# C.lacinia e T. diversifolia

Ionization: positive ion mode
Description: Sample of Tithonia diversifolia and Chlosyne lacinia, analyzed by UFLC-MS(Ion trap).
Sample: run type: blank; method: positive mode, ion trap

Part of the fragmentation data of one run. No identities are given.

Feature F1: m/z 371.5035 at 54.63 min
pic 129.169 intensité 999 / pic 147.173 intensité 658 / pic 223.194 intensité 27 / pic 241.229 intensité 228 / pic 259.273 intensité 369 / pic 329.961 intensité 37 / pic 353.398 intensité 22 / pic 354.242 intensité 26 / pic 355.251 intensité 55

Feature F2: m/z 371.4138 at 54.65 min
pic 129.174 intensité 999 / pic 147.176 intensité 558 / pic 147.841 intensité 25 / pic 149.179 intensité 21 / pic 241.254 intensité 264 / pic 259.287 intensité 441 / pic 315.179 intensité 38 / pic 354.327 intensité 32 / pic 355.208 intensité 56

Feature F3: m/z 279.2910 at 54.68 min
pic 149.130 intensité 999 / pic 201.181 intensité 27 / pic 205.177 intensité 415 / pic 219.073 intensité 380 / pic 222.211 intensité 35 / pic 261.157 intensité 80

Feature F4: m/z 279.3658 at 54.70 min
pic 149.121 intensité 890 / pic 159.148 intensité 21 / pic 187.181 intensité 23 / pic 201.125 intensité 92 / pic 205.138 intensité 459 / pic 215.240 intensité 23 / pic 219.112 intensité 999 / pic 223.210 intensité 40 / pic 261.114 intensité 82

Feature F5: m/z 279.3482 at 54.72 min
pic 147.117 intensité 23 / pic 149.147 intensité 999 / pic 201.123 intensité 64 / pic 205.117 intensité 321 / pic 219.139 intensité 545 / pic 260.242 intensité 23 / pic 261.282 intensité 42

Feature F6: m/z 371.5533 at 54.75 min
pic 129.168 intensité 999 / pic 147.193 intensité 746 / pic 241.167 intensité 133 / pic 246.023 intensité 33 / pic 258.936 intensité 55 / pic 259.214 intensité 272 / pic 354.246 intensité 54 / pic 355.119 intensité 52

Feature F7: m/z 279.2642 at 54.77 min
pic 149.084 intensité 999 / pic 201.190 intensité 67 / pic 205.131 intensité 389 / pic 219.106 intensité 397 / pic 261.126 intensité 24

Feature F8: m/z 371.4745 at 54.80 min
pic 131.149 intensité 30 / pic 177.117 intensité 83 / pic 241.244 intensité 779 / pic 258.306 intensité 84 / pic 259.266 intensité 999 / pic 268.866 intensité 24 / pic 285.180 intensité 68 / pic 312.304 intensité 30 / pic 315.130 intensité 57 / pic 353.429 intensité 27 / pic 354.238 intensité 179 / pic 355.139 intensité 85

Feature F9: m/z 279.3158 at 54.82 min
pic 149.144 intensité 999 / pic 173.117 intensité 23 / pic 191.211 intensité 24 / pic 201.083 intensité 147 / pic 201.257 intensité 44 / pic 205.126 intensité 344 / pic 219.135 intensité 553 / pic 261.216 intensité 33

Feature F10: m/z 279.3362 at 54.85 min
pic 149.099 intensité 999 / pic 167.148 intensité 25 / pic 201.111 intensité 114 / pic 205.102 intensité 558 / pic 219.115 intensité 458 / pic 223.138 intensité 24

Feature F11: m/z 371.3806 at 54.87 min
pic 129.174 intensité 999 / pic 147.164 intensité 496 / pic 177.229 intensité 26 / pic 227.242 intensité 22 / pic 235.117 intensité 33 / pic 240.834 intensité 29 / pic 241.194 intensité 100 / pic 246.305 intensité 47 / pic 248.273 intensité 26 / pic 259.285 intensité 413 / pic 342.992 intensité 24 / pic 355.211 intensité 41

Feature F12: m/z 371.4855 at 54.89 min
pic 129.170 intensité 999 / pic 147.175 intensité 452 / pic 240.877 intensité 41 / pic 241.250 intensité 164 / pic 259.239 intensité 353 / pic 263.163 intensité 33 / pic 315.385 intensité 32 / pic 355.166 intensité 72

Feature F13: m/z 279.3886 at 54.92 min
pic 149.125 intensité 999 / pic 167.086 intensité 45 / pic 191.148 intensité 28 / pic 201.088 intensité 70 / pic 205.150 intensité 440 / pic 219.152 intensité 523 / pic 237.992 intensité 28 / pic 261.225 intensité 55

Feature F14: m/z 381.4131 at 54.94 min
pic 115.023 intensité 47 / pic 146.992 intensité 43 / pic 149.139 intensité 111 / pic 155.117 intensité 54 / pic 161.202 intensité 87 / pic 163.214 intensité 98 / pic 173.155 intensité 157 / pic 179.178 intensité 127 / pic 181.126 intensité 346 / pic 187.196 intensité 331 / pic 191.211 intensité 44 / pic 197.184 intensité 416 / pic 199.147 intensité 127 / pic 201.129 intensité 122 / pic 203.096 intensité 75 / pic 207.119 intensité 78 / pic 213.242 intensité 76 / pic 215.189 intensité 648 / pic 217.229 intensité 148 / pic 219.206 intensité 64 / pic 225.177 intensité 212 / pic 243.217 intensité 578 / pic 247.204 intensité 79 / pic 261.169 intensité 999 / pic 275.190 intensité 134 / pic 279.150 intensité 115 / pic 293.160 intensité 58 / pic 363.336 intensité 43

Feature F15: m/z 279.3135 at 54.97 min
pic 149.102 intensité 999 / pic 201.036 intensité 84 / pic 205.133 intensité 397 / pic 215.231 intensité 67 / pic 219.093 intensité 373 / pic 219.273 intensité 21 / pic 223.125 intensité 24 / pic 225.117 intensité 23 / pic 243.193 intensité 47

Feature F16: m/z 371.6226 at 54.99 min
pic 129.160 intensité 999 / pic 147.170 intensité 522 / pic 175.086 intensité 31 / pic 221.273 intensité 22 / pic 228.211 intensité 35 / pic 241.226 intensité 312 / pic 259.236 intensité 365 / pic 283.285 intensité 39 / pic 347.961 intensité 33 / pic 355.153 intensité 75

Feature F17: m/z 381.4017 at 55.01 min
pic 142.170 intensité 74 / pic 145.151 intensité 105 / pic 153.193 intensité 47 / pic 163.113 intensité 95 / pic 165.087 intensité 62 / pic 169.162 intensité 227 / pic 173.221 intensité 84 / pic 175.179 intensité 42 / pic 179.172 intensité 175 / pic 181.194 intensité 385 / pic 183.088 intensité 43 / pic 187.188 intensité 214 / pic 197.152 intensité 351 / pic 199.211 intensité 162 / pic 201.159 intensité 231 / pic 203.152 intensité 110 / pic 205.170 intensité 220 / pic 215.190 intensité 653 / pic 219.057 intensité 79 / pic 225.138 intensité 219 / pic 229.226 intensité 52 / pic 233.180 intensité 105 / pic 243.163 intensité 825 / pic 247.158 intensité 159 / pic 261.184 intensité 999 / pic 275.219 intensité 229 / pic 293.178 intensité 126 / pic 331.274 intensité 79

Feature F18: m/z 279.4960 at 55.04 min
pic 149.124 intensité 963 / pic 187.198 intensité 30 / pic 191.042 intensité 65 / pic 201.104 intensité 188 / pic 205.045 intensité 434 / pic 205.236 intensité 159 / pic 219.159 intensité 999 / pic 221.102 intensité 50 / pic 223.179 intensité 24 / pic 243.146 intensité 76 / pic 261.224 intensité 135

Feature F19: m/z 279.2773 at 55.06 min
pic 149.120 intensité 999 / pic 167.023 intensité 49 / pic 190.956 intensité 32 / pic 201.061 intensité 42 / pic 205.137 intensité 379 / pic 219.094 intensité 264 / pic 219.256 intensité 68 / pic 223.115 intensité 20 / pic 233.178 intensité 42

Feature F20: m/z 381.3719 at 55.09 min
pic 157.136 intensité 42 / pic 161.099 intensité 72 / pic 163.162 intensité 86 / pic 167.104 intensité 66 / pic 169.216 intensité 60 / pic 171.184 intensité 165 / pic 173.187 intensité 153 / pic 175.072 intensité 56 / pic 179.131 intensité 92 / pic 181.197 intensité 105 / pic 187.143 intensité 112 / pic 189.200 intensité 90 / pic 197.174 intensité 230 / pic 199.136 intensité 157 / pic 201.167 intensité 133 / pic 205.195 intensité 119 / pic 215.177 intensité 393 / pic 217.212 intensité 57 / pic 221.161 intensité 76 / pic 225.137 intensité 374 / pic 225.246 intensité 44 / pic 233.187 intensité 60 / pic 243.167 intensité 999 / pic 247.219 intensité 83 / pic 261.197 intensité 593 / pic 275.230 intensité 227 / pic 293.188 intensité 204 / pic 363.255 intensité 72

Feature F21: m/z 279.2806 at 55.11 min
pic 149.117 intensité 999 / pic 201.147 intensité 84 / pic 205.137 intensité 293 / pic 219.135 intensité 298 / pic 223.202 intensité 40 / pic 242.117 intensité 22 / pic 255.961 intensité 24 / pic 261.147 intensité 22

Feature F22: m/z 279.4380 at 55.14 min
pic 149.123 intensité 999 / pic 173.062 intensité 44 / pic 191.153 intensité 30 / pic 197.242 intensité 20 / pic 201.142 intensité 135 / pic 204.221 intensité 29 / pic 205.108 intensité 461 / pic 215.062 intensité 23 / pic 219.142 intensité 494 / pic 243.234 intensité 33

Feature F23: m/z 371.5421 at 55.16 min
pic 129.169 intensité 999 / pic 147.174 intensité 721 / pic 148.055 intensité 23 / pic 240.292 intensité 28 / pic 240.931 intensité 122 / pic 241.233 intensité 173 / pic 259.282 intensité 578 / pic 263.242 intensité 41 / pic 354.253 intensité 32 / pic 355.126 intensité 174

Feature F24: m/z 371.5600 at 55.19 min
pic 129.174 intensité 999 / pic 147.154 intensité 413 / pic 147.980 intensité 33 / pic 241.056 intensité 94 / pic 259.258 intensité 456 / pic 354.313 intensité 43 / pic 355.204 intensité 60

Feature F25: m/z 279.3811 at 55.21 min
pic 149.137 intensité 999 / pic 167.183 intensité 40 / pic 190.929 intensité 37 / pic 201.115 intensité 109 / pic 205.117 intensité 639 / pic 219.134 intensité 740 / pic 221.179 intensité 22 / pic 237.961 intensité 27 / pic 243.198 intensité 20
